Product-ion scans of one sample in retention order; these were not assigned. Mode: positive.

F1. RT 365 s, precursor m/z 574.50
114.892(28), 147.066(30), 194.971(28), 211.088(71), 212.846(27), 217.097(76), 223.091(30), 233.070(53), 254.826(30), 281.052(48), 355.067(38), 389.208(54), 390.230(28), 391.156(43), 411.202(58), 421.153(100), 551.221(54), 555.768(40), 557.131(27), 566.271(54), 568.229(75), 568.845(27)

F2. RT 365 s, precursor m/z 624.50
147.066(9), 195.113(15), 207.033(7), 211.083(9), 221.084(26), 233.065(6), 267.001(20), 268.990(6), 281.057(30), 282.052(9), 295.105(10), 355.072(100), 356.077(29), 357.073(18), 371.102(7), 400.985(19), 577.137(7), 610.188(43), 611.188(29), 612.191(25), 613.170(9), 614.196(7)

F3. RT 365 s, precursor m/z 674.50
207.031(18), 211.086(21), 221.089(35), 281.066(19), 337.086(20), 341.026(29), 342.019(17), 342.989(29), 355.072(42), 356.077(34), 357.074(42), 429.089(100), 430.086(56), 431.095(28), 434.082(14), 515.098(15), 520.587(15), 548.614(16), 600.306(16), 629.368(17), 666.322(17), 671.315(40)

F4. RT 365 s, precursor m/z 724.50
112.895(34), 114.888(32), 195.108(99), 211.084(100), 219.029(36), 233.069(34), 249.038(35), 296.063(63), 348.741(57), 364.932(38), 367.232(62), 428.940(33), 490.655(36), 514.791(27), 538.106(28), 539.350(28), 615.290(80), 700.767(32), 703.420(53), 706.395(49), 715.400(32), 716.326(54)

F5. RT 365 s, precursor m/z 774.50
112.893(18), 211.082(44), 249.040(10), 274.085(15), 283.055(20), 355.055(23), 376.943(12), 415.036(18), 429.086(13), 504.119(20), 552.563(21), 758.196(100), 759.227(71), 760.225(46), 761.028(17), 763.316(25), 763.379(51), 763.430(17), 764.357(50), 767.415(34), 770.407(17), 772.293(25)

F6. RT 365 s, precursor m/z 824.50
112.899(43), 211.081(100), 554.806(35), 615.249(41), 644.447(37), 770.410(31), 771.720(31), 790.352(73), 796.598(42), 800.788(42), 801.168(31), 801.872(31), 803.954(42), 804.382(73), 806.369(52), 814.465(95), 815.304(42), 816.397(32), 817.075(32), 818.390(48), 819.398(42), 822.080(32)

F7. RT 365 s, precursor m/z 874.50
204.084(33), 211.084(62), 233.071(25), 274.094(100), 292.098(64), 630.494(35), 729.860(25), 855.424(89), 855.705(27), 855.969(34), 856.410(31), 856.903(34), 858.330(34), 858.397(41), 859.725(62), 860.362(27), 861.937(34), 863.123(28), 864.153(62), 866.344(62), 866.479(34), 871.116(28)

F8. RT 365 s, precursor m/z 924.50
112.896(22), 211.085(37), 422.660(27), 726.841(30), 870.408(36), 893.724(22), 901.993(49), 902.424(20), 903.411(59), 906.253(100), 906.705(34), 907.002(32), 907.419(44), 908.256(22), 908.403(34), 909.394(39), 910.583(19), 911.077(19), 914.742(30), 917.983(24), 919.414(22), 919.982(24)

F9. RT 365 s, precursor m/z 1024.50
112.893(30), 211.089(100), 212.088(21), 912.250(26), 915.230(26), 959.470(18), 982.679(36), 1002.683(18), 1003.493(27), 1006.942(36), 1007.362(27), 1009.465(18), 1010.201(68), 1010.551(36), 1011.090(18), 1011.719(18), 1012.454(27), 1013.353(46), 1015.216(36), 1020.375(27), 1020.485(87), 1024.507(73)

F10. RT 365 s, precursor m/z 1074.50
112.897(99), 114.891(25), 114.901(17), 173.127(10), 211.089(85), 212.088(22), 249.048(61), 949.671(95), 954.202(48), 1014.614(98), 1016.211(25), 1027.827(49), 1050.635(100), 1051.098(75), 1052.513(100), 1055.777(50), 1058.381(75), 1059.810(50), 1060.812(50), 1063.551(25), 1063.965(75), 1070.822(76)

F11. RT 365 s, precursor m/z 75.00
53.004(12), 53.039(3), 55.055(7), 58.997(3), 59.051(100), 60.047(9), 60.079(2), 61.029(3), 61.040(7), 65.040(5), 69.044(20), 70.065(4), 72.082(3), 73.069(3)

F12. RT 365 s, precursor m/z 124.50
55.055(10), 57.058(6), 58.066(70), 59.050(30), 59.073(17), 61.029(7), 65.040(13), 70.066(7), 73.067(15), 77.039(17), 84.048(8), 86.098(7), 91.056(8), 97.064(6), 102.095(6), 107.088(5), 109.011(8), 114.095(5), 115.059(7), 118.087(100), 121.025(9), 121.098(7)

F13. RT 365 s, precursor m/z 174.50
59.059(9), 69.070(22), 70.066(9), 71.060(7), 73.065(10), 86.096(100), 87.099(9), 97.064(13), 103.053(7), 105.069(11), 115.074(9), 120.080(19), 127.123(88), 128.124(13), 132.102(30), 133.064(14), 136.045(5), 149.022(8), 155.117(15), 156.102(22), 162.112(6), 163.041(5)

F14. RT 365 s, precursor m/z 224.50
85.028(13), 115.053(12), 117.057(8), 131.075(4), 132.078(13), 133.063(8), 149.024(10), 159.065(7), 160.075(100), 161.077(16), 173.079(9), 173.128(12), 189.984(4), 191.979(4), 203.052(8), 205.158(11), 211.083(7), 217.155(5), 218.129(31), 219.132(5), 219.176(5), 220.180(4)

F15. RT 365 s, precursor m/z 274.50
57.072(3), 104.109(8), 118.085(4), 121.029(5), 122.036(2), 125.000(3), 144.084(3), 149.025(100), 150.028(14), 173.107(3), 188.074(4), 205.089(9), 217.099(7), 255.159(2), 258.113(13), 259.213(3), 272.199(2)

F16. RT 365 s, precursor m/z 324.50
84.080(3), 86.095(3), 111.117(3), 112.895(4), 127.122(3), 130.087(4), 147.115(4), 173.129(100), 174.130(11), 175.125(4), 197.929(5), 217.096(4), 218.131(3), 301.150(4), 302.203(11), 307.197(4), 308.171(4), 311.161(9), 312.161(7), 315.084(4), 317.120(3), 318.187(5)

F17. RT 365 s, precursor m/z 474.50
147.065(24), 195.114(11), 207.033(21), 221.083(29), 223.078(14), 281.054(13), 295.103(24), 341.015(72), 342.018(19), 343.021(14), 369.117(32), 370.114(18), 429.087(71), 430.089(28), 431.082(31), 443.142(11), 444.142(13), 445.119(100), 446.120(40), 447.118(33), 459.180(24), 462.146(18)

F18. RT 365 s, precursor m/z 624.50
147.071(5), 149.050(5), 211.084(7), 221.086(20), 233.070(8), 266.997(8), 281.058(15), 355.071(70), 356.068(20), 357.070(20), 358.082(7), 371.091(8), 400.989(5), 443.168(7), 595.142(5), 610.185(100), 611.187(78), 612.189(41), 613.185(24), 614.177(7), 615.161(11), 616.317(8)

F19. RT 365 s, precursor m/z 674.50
112.892(19), 114.892(20), 207.033(25), 211.082(26), 221.084(40), 233.064(17), 249.044(27), 296.065(20), 341.022(79), 342.023(33), 343.013(20), 355.077(45), 356.074(29), 359.027(28), 410.760(20), 429.084(100), 430.093(44), 510.229(33), 651.298(21), 656.386(21), 660.804(32), 662.271(21)

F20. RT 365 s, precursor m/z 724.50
112.901(7), 195.113(23), 211.086(100), 233.058(25), 249.043(26), 304.749(22), 320.714(45), 367.232(24), 391.025(25), 418.666(17), 421.151(26), 672.830(43), 701.250(44), 707.299(44), 712.314(33), 713.234(11), 713.483(11), 714.339(44), 715.419(22), 716.284(33), 717.392(56), 721.362(22)

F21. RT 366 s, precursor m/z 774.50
112.896(15), 211.085(37), 235.089(17), 281.057(41), 429.087(15), 503.115(30), 736.364(20), 753.013(20), 754.361(20), 754.869(17), 756.376(17), 758.224(100), 759.219(68), 760.221(46), 760.300(44), 761.224(24), 762.228(32), 763.376(87), 764.352(20), 764.410(19), 770.422(24), 772.831(17)

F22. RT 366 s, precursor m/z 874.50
211.081(51), 274.092(32), 292.103(30), 296.062(20), 680.854(20), 768.651(21), 797.919(36), 836.399(22), 852.309(26), 854.548(23), 854.924(34), 855.431(48), 855.915(73), 859.766(23), 860.106(23), 864.659(23), 866.904(40), 867.381(17), 868.387(100), 868.733(23), 869.406(23), 870.702(26)

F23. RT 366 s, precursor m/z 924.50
211.085(86), 901.698(76), 902.057(92), 902.432(46), 903.378(31), 903.404(38), 904.508(31), 906.227(31), 907.441(58), 908.249(31), 908.739(84), 910.248(31), 910.527(100), 910.928(38), 911.060(31), 911.700(31), 916.918(31), 917.401(62), 919.412(46), 919.730(46), 922.057(31), 922.426(54)

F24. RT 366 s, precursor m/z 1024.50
211.087(60), 923.438(33), 987.040(34), 1000.829(92), 1001.197(52), 1005.439(100), 1006.434(87), 1007.492(35), 1008.451(52), 1010.438(39), 1013.795(35), 1014.128(35), 1015.216(35), 1016.081(61), 1016.472(26), 1016.621(78), 1018.013(26), 1018.229(26), 1019.207(35), 1021.106(26), 1021.166(40), 1022.438(44)

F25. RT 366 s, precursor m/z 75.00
53.003(17), 55.017(2), 55.054(3), 58.064(2), 59.050(100), 60.047(3), 60.082(3), 61.036(12), 65.039(3), 69.045(18), 70.050(2), 70.067(8), 72.078(5)

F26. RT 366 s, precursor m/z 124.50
55.056(9), 58.066(74), 59.050(50), 59.073(18), 61.028(6), 65.040(21), 67.054(15), 70.065(14), 77.040(12), 79.054(13), 84.046(6), 84.959(6), 86.097(10), 91.055(15), 102.057(6), 103.055(12), 107.081(8), 109.011(7), 118.086(100), 119.088(7), 121.028(8), 122.093(11)

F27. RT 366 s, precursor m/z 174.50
55.055(4), 59.061(7), 69.071(19), 70.068(6), 71.061(10), 73.029(5), 73.066(7), 86.096(100), 87.100(7), 97.065(10), 103.055(6), 105.071(10), 115.075(10), 120.082(14), 127.123(85), 128.126(11), 132.102(24), 133.066(16), 149.023(6), 155.119(15), 156.102(16), 162.112(5)

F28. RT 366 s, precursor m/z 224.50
59.061(5), 85.030(20), 91.054(5), 93.072(4), 105.069(4), 115.056(20), 117.058(12), 130.066(4), 132.082(17), 133.065(6), 142.067(8), 143.074(4), 149.025(14), 159.070(8), 160.077(100), 161.080(18), 173.082(7), 173.129(11), 189.986(6), 205.163(7), 217.162(4), 218.131(25)

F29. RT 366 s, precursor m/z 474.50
147.066(29), 207.034(28), 221.085(39), 222.089(12), 281.055(31), 295.108(24), 306.176(14), 341.019(100), 342.021(34), 343.018(16), 369.127(22), 370.126(14), 429.093(44), 430.092(23), 431.096(34), 444.147(11), 445.123(47), 446.127(20), 447.123(22), 459.167(13), 463.156(12), 467.210(17)

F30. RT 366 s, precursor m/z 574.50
112.900(33), 173.128(30), 196.877(26), 211.090(54), 217.095(48), 249.040(24), 355.069(26), 370.745(24), 371.126(24), 377.135(42), 380.195(27), 389.202(100), 405.175(31), 411.208(25), 551.244(29), 552.204(94), 553.202(65), 561.247(33), 563.066(29), 564.294(29), 565.310(22), 570.771(29)

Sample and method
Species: Homo sapiens
Acquired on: TripleTOF 5600+
Method: SWATH positive mode
Clinical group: NASH without carcinoma
Material: serum
Project: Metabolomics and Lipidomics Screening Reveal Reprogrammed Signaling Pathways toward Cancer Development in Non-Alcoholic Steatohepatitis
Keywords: NASH, HCC, Cancer, Metabolomics
